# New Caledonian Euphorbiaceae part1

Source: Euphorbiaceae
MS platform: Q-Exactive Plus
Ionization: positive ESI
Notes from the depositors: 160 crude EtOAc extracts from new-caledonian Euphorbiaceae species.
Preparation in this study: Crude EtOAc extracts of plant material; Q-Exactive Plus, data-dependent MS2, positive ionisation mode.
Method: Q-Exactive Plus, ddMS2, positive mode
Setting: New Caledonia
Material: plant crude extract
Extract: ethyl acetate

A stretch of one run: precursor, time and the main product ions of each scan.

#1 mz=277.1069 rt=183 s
[69.0704,82]
[95.0860,67]
[107.0855,74]
[109.1013,129]
[135.1167,103]
[173.1321,77]
[205.0493,999]
[259.0959,69]
[259.2045,73]
[277.1068,425]

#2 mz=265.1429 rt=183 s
[85.0650,99]
[175.0752,92]
[187.1111,96]
[191.0697,78]
[201.1268,169]
[203.1064,185]
[215.1062,88]
[219.1372,95]
[229.1220,999]
[247.1322,204]

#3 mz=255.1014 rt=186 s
[72.0813,99]
[167.0854,101]
[168.0931,75]
[183.1166,349]
[195.0802,140]
[196.0880,872]
[199.1115,334]
[223.0751,999]
[224.0792,98]
[227.1063,228]

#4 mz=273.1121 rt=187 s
[183.1168,249]
[196.0880,750]
[199.0750,116]
[199.1118,210]
[211.0751,182]
[223.0751,999]
[227.1064,308]
[241.0860,188]
[255.1016,255]
[273.1117,288]

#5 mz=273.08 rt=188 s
[147.0438,653]
[153.0180,999]
[183.1166,103]
[196.0880,287]
[199.1115,77]
[211.0751,73]
[223.0750,360]
[227.1060,111]
[241.0853,64]
[255.1010,89]

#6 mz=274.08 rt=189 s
[119.0493,34]
[123.0440,45]
[147.0439,632]
[148.0472,105]
[153.0180,999]
[154.0213,145]
[171.0283,25]
[196.0880,47]
[223.0752,69]
[274.0788,120]

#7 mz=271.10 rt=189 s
[170.1175,95]
[183.0803,277]
[184.0876,138]
[199.1118,96]
[211.0752,538]
[212.0825,291]
[215.1063,118]
[239.0699,999]
[243.1011,166]
[256.0726,559]

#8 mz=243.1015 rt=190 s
[63.9297,122]
[159.1169,164]
[169.1012,74]
[172.0879,147]
[187.1115,795]
[197.0955,111]
[200.0824,131]
[215.1063,999]
[228.0775,231]
[243.1011,588]

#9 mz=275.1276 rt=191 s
[83.0495,426]
[161.0592,108]
[187.1116,114]
[197.0960,144]
[201.0905,155]
[215.1061,363]
[219.0648,754]
[225.0909,245]
[243.1013,999]
[261.1118,659]

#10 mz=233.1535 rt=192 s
[85.0651,559]
[145.1010,347]
[159.0802,814]
[173.0957,397]
[175.1117,659]
[177.0907,999]
[187.1114,646]
[187.1475,386]
[215.1427,544]
[233.1530,438]

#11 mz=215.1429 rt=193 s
[131.0857,105]
[135.0802,97]
[145.1005,246]
[159.0801,815]
[159.1165,104]
[160.0874,94]
[173.0959,627]
[187.1118,329]
[187.1471,154]
[215.1428,999]

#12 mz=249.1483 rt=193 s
[69.0339,193]
[119.0855,192]
[133.1009,204]
[137.0958,307]
[161.0959,480]
[175.1115,777]
[189.0908,999]
[203.1423,226]
[231.1374,979]
[249.1472,659]

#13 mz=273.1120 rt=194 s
[153.0179,344]
[183.1166,295]
[196.0878,607]
[199.1116,264]
[223.0750,999]
[227.1064,347]
[241.0856,187]
[255.1008,289]
[259.0958,420]
[273.1116,290]

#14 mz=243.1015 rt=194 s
[173.0964,93]
[187.1114,218]
[197.0956,126]
[200.0831,67]
[201.0908,111]
[215.1065,582]
[216.1102,58]
[225.0902,71]
[228.0777,518]
[243.1013,999]

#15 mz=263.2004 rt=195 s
[69.0705,519]
[93.0701,437]
[95.0858,685]
[107.0857,872]
[109.1013,424]
[121.1012,999]
[135.1168,732]
[147.1169,374]
[149.1322,406]
[263.2004,414]

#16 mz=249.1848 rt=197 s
[63.8932,251]
[69.0703,119]
[95.0859,254]
[107.0857,193]
[119.0856,416]
[121.1014,207]
[133.1011,220]
[135.1168,194]
[147.1167,159]
[189.1636,999]

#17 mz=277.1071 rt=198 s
[57.0706,109]
[67.0548,188]
[85.0652,494]
[93.0703,24]
[121.1010,39]
[175.0391,41]
[193.0492,107]
[259.0961,999]
[260.1001,71]
[277.1069,214]

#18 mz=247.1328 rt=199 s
[69.0340,230]
[159.0807,145]
[159.1165,297]
[187.1114,859]
[191.0695,225]
[201.1268,145]
[215.1064,999]
[219.1380,302]
[229.1214,142]
[247.1325,473]

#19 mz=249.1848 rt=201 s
[63.8962,107]
[95.0858,196]
[107.0857,142]
[119.0855,379]
[121.1013,154]
[133.1011,225]
[135.1166,150]
[147.1166,167]
[189.1635,999]
[249.1844,120]

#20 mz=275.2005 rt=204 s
[95.0859,800]
[105.0702,547]
[107.0858,556]
[119.0856,999]
[121.1013,604]
[133.1011,857]
[147.1168,595]
[159.1165,556]
[173.1324,702]
[189.1636,839]

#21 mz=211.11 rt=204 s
[155.0854,109]
[168.0931,191]
[178.0771,20]
[183.1166,612]
[184.1199,57]
[193.1009,86]
[196.0880,323]
[197.0914,42]
[211.1115,999]

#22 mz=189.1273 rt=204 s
[95.0858,94]
[119.0856,148]
[133.0648,112]
[133.1011,104]
[147.0802,80]
[147.1168,66]
[161.0957,64]
[161.1323,79]
[174.1038,123]
[189.1272,999]

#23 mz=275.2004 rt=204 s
[95.0859,794]
[105.0701,715]
[119.0856,999]
[133.1011,925]
[147.1167,747]
[159.1167,560]
[173.1324,742]
[189.1635,989]
[215.1791,537]
[275.2004,808]

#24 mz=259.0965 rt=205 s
[157.1011,63]
[185.0959,159]
[199.0755,39]
[213.0908,749]
[214.0942,75]
[231.1015,42]
[241.0857,999]
[242.0889,91]
[244.0721,28]
[259.0962,31]

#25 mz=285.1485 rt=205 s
[201.0908,999]
[202.0943,67]
[225.0911,115]
[225.1257,27]
[239.1062,47]
[239.1423,57]
[252.1142,199]
[267.1375,578]
[268.1411,58]
[285.1482,47]

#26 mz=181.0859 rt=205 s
[83.0496,111]
[93.0702,77]
[116.9720,46]
[121.0648,88]
[125.0960,41]
[135.0801,46]
[153.0908,102]
[163.0755,103]
[174.9848,43]
[181.0857,999]

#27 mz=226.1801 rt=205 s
[69.0704,378]
[81.0703,726]
[83.0860,673]
[95.0859,622]
[97.1015,460]
[107.0858,476]
[121.1012,415]
[163.1480,567]
[180.1745,999]
[226.1801,373]

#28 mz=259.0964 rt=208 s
[157.1011,49]
[185.0959,118]
[197.0959,231]
[199.0753,211]
[203.0710,65]
[213.0907,420]
[227.0698,207]
[241.0857,999]
[242.0888,99]
[259.0956,58]

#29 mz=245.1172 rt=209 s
[171.1166,63]
[189.0543,120]
[189.0907,55]
[197.0959,73]
[199.1116,217]
[203.1066,65]
[209.0957,65]
[215.1061,106]
[227.1064,315]
[245.1169,999]

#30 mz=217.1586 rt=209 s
[69.0340,556]
[69.0704,291]
[105.0700,283]
[107.0856,377]
[109.0650,307]
[133.1010,999]
[135.0802,483]
[159.1168,224]
[161.0958,400]
[217.1584,833]

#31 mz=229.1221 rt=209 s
[143.0854,132]
[145.0647,207]
[157.1011,115]
[173.0596,381]
[183.1167,111]
[185.1325,105]
[199.1110,51]
[201.1274,95]
[211.1116,223]
[229.1221,999]

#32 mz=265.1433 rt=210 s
[81.0704,185]
[85.0651,519]
[163.0752,203]
[173.1323,300]
[183.1168,228]
[201.1271,866]
[219.1376,486]
[229.1218,507]
[247.1325,469]
[265.1430,999]

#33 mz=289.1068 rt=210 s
[65.0902,95]
[183.0806,110]
[199.1118,192]
[211.0753,343]
[212.0827,999]
[215.1065,143]
[239.0701,682]
[243.1015,435]
[256.0729,97]
[271.0963,537]

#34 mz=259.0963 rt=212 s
[157.1007,45]
[185.0955,112]
[197.0957,439]
[198.0990,44]
[207.8755,49]
[213.0904,124]
[225.8859,45]
[241.0854,999]
[242.0887,86]
[259.0960,69]

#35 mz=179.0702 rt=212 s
[105.0700,69]
[133.0646,408]
[134.0679,23]
[134.9560,35]
[150.9507,24]
[151.0751,68]
[161.0594,999]
[162.0627,57]
[174.9846,31]
[179.0702,267]

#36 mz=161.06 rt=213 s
[91.0544,46]
[104.0621,63]
[105.0701,956]
[106.0734,49]
[115.0540,50]
[119.0855,198]
[119.9572,72]
[133.0647,999]
[133.1010,102]
[161.0594,335]

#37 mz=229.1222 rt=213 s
[142.0776,49]
[143.0855,140]
[145.0647,219]
[157.1012,132]
[173.0595,430]
[183.1166,59]
[185.1322,133]
[201.1272,97]
[211.1116,121]
[229.1221,999]

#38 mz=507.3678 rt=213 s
[81.0703,116]
[95.0856,150]
[107.0857,226]
[109.1014,476]
[119.0856,122]
[121.1010,239]
[123.1168,999]
[147.1163,117]
[151.1116,114]
[159.1167,131]

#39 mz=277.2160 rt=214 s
[67.0548,498]
[69.0704,323]
[79.0547,388]
[81.0703,553]
[93.0701,999]
[95.0858,471]
[107.0857,582]
[121.1011,470]
[135.1166,552]
[277.2157,649]

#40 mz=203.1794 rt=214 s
[81.0703,369]
[95.0859,440]
[105.0701,411]
[109.1013,267]
[119.0856,416]
[121.1012,338]
[133.1011,549]
[147.1166,947]
[161.1325,273]
[203.1793,999]

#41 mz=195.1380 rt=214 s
[67.0548,528]
[81.0704,999]
[93.0702,650]
[95.0858,393]
[107.0858,341]
[118.9249,288]
[133.1012,392]
[135.1167,675]
[149.1322,289]
[159.1168,283]

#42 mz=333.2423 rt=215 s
[95.0858,300]
[107.0856,440]
[109.1014,256]
[119.0857,223]
[121.1012,453]
[125.0597,999]
[133.1010,280]
[135.1167,372]
[147.1165,257]
[203.1794,776]

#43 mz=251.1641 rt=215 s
[71.0497,458]
[93.0702,70]
[107.0858,105]
[133.1013,161]
[135.1167,170]
[145.1012,78]
[205.1585,999]
[206.1617,87]
[233.1540,69]
[251.1639,155]

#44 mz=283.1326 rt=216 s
[213.0907,417]
[223.1114,495]
[225.0905,367]
[237.1270,529]
[240.1141,445]
[241.1214,342]
[255.1375,956]
[265.1218,999]
[268.1089,708]
[283.1328,324]

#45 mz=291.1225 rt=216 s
[85.0653,223]
[135.0803,247]
[185.0960,276]
[207.0287,659]
[213.0908,389]
[221.0440,788]
[231.1016,366]
[241.0853,846]
[277.1058,491]
[291.1224,999]

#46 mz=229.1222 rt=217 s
[142.0775,47]
[143.0853,123]
[145.0646,246]
[157.1009,145]
[170.1087,50]
[173.0594,411]
[185.1322,136]
[187.0751,45]
[201.1274,60]
[229.1219,999]

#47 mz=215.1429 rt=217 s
[145.1011,136]
[157.1009,107]
[159.0804,160]
[159.1167,90]
[173.0958,482]
[175.1116,81]
[186.1037,84]
[187.1115,190]
[187.1477,81]
[215.1427,999]

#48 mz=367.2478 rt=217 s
[95.0858,999]
[107.0857,442]
[109.1013,567]
[119.0855,412]
[121.1012,402]
[123.1169,421]
[133.1011,634]
[135.1167,918]
[159.1167,449]
[199.1481,550]

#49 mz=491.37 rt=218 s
[95.0859,461]
[107.0857,339]
[109.1015,554]
[119.0857,247]
[121.1012,407]
[123.1169,999]
[127.1118,314]
[135.1166,248]
[147.1165,263]
[473.3629,407]

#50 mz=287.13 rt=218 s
[197.0957,171]
[209.0958,295]
[227.0737,51]
[227.1063,639]
[228.0779,122]
[228.1101,65]
[255.0650,52]
[269.1169,999]
[270.1202,98]
[272.0674,85]

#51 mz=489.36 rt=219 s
[95.0857,760]
[107.0855,613]
[109.1011,832]
[119.0855,518]
[121.1012,999]
[123.1166,497]
[127.1116,545]
[133.1007,489]
[135.1165,727]
[187.1481,453]

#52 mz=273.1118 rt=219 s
[119.0855,194]
[131.0854,150]
[133.1010,97]
[145.1009,97]
[161.0958,109]
[196.0878,110]
[203.0699,67]
[223.0750,156]
[255.1011,999]
[256.1041,92]

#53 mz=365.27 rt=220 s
[95.0858,516]
[101.0598,504]
[119.0858,447]
[121.1012,792]
[133.1009,429]
[135.1167,587]
[139.0748,546]
[201.1624,409]
[203.1788,999]
[329.2473,515]

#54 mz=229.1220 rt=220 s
[143.0854,88]
[145.0647,157]
[157.1010,80]
[173.0595,229]
[173.1321,68]
[183.1163,89]
[185.1322,92]
[199.1114,91]
[211.1114,313]
[229.1220,999]

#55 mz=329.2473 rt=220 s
[95.0858,211]
[119.0855,317]
[121.1012,148]
[145.1010,339]
[159.1167,539]
[173.1322,319]
[187.1478,446]
[201.1634,273]
[229.1946,172]
[329.2470,999]

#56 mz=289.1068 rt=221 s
[171.1165,65]
[183.0802,89]
[184.0881,183]
[187.1111,54]
[211.0752,847]
[212.0786,70]
[215.1066,213]
[243.1013,999]
[244.1046,76]
[271.0959,247]

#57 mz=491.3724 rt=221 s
[63.9022,402]
[95.0858,457]
[107.0857,387]
[109.1014,457]
[121.1013,999]
[123.1169,733]
[135.1168,324]
[147.1167,535]
[161.1322,348]
[251.1642,323]

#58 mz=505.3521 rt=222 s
[95.0858,673]
[107.0857,704]
[109.1013,606]
[121.1012,636]
[123.1169,493]
[133.1009,499]
[135.1167,689]
[147.1166,600]
[149.0963,450]
[175.0751,999]

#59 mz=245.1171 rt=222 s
[175.0752,103]
[185.0958,61]
[189.0545,92]
[189.0908,114]
[197.0961,76]
[199.1116,300]
[209.0959,99]
[215.1066,61]
[227.1064,475]
[245.1170,999]

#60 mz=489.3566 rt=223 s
[95.0859,774]
[107.0857,684]
[109.1013,999]
[121.1013,984]
[123.1168,990]
[133.1011,655]
[135.1168,776]
[145.1011,573]
[147.1167,581]
[187.1477,549]
